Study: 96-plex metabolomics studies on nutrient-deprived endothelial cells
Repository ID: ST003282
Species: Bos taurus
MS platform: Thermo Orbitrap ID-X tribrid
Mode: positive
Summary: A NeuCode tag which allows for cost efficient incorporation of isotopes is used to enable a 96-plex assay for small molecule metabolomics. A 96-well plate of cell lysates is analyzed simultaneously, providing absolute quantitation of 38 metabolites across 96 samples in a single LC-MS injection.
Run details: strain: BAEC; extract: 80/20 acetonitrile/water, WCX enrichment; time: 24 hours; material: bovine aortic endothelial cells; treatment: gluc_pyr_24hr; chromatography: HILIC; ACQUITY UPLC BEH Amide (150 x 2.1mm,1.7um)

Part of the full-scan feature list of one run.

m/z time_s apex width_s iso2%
221.215 1266 2.1e5 7 -
222.232 1266 1.3e5 3 -
225.238 1266 1.2e5 7 -
225.252 1266 1.1e5 6 -
223.239 1267 1.2e5 6 -
228.244 1267 3.1e5 2 -
222.228 1267 1.4e5 2 -
225.273 1267 1.1e5 7 -
224.276 1268 1.9e5 3 -
226.279 1268 1.6e5 6 -
228.203 1268 1.3e5 3 -
226.288 1268 1.8e5 7 -
225.285 1268 1.6e5 4 -
225.270 1268 1.5e5 3 -
229.297 1268 1.2e5 9 -
224.277 1269 2.4e5 7 -
224.279 1269 2.8e5 5 -
228.264 1270 9.6e5 3 -
223.267 1270 2.8e5 2 -
229.270 1270 9.4e5 3 -
222.263 1270 2.9e5 6 -
225.270 1270 2.2e5 5 -
228.289 1270 1.7e5 5 -
226.290 1270 1.6e5 2 -
230.216 1270 1.4e5 7 -
229.210 1271 4.1e5 8 -
229.207 1271 2.9e5 7 -
228.204 1271 2.0e5 8 -
224.211 1271 1.2e5 3 -
226.279 1271 1.2e5 5 -
223.267 1271 2.8e5 4 17
230.213 1271 2.3e5 8 -
222.261 1271 1.9e5 4 -
224.222 1271 1.6e5 3 -
226.194 1271 1.6e5 8 -
227.197 1271 1.5e5 7 -
227.200 1271 1.4e5 7 -
226.286 1271 1.2e5 3 -
223.175 1271 1.2e5 2 -
222.251 1272 5.8e5 6 -
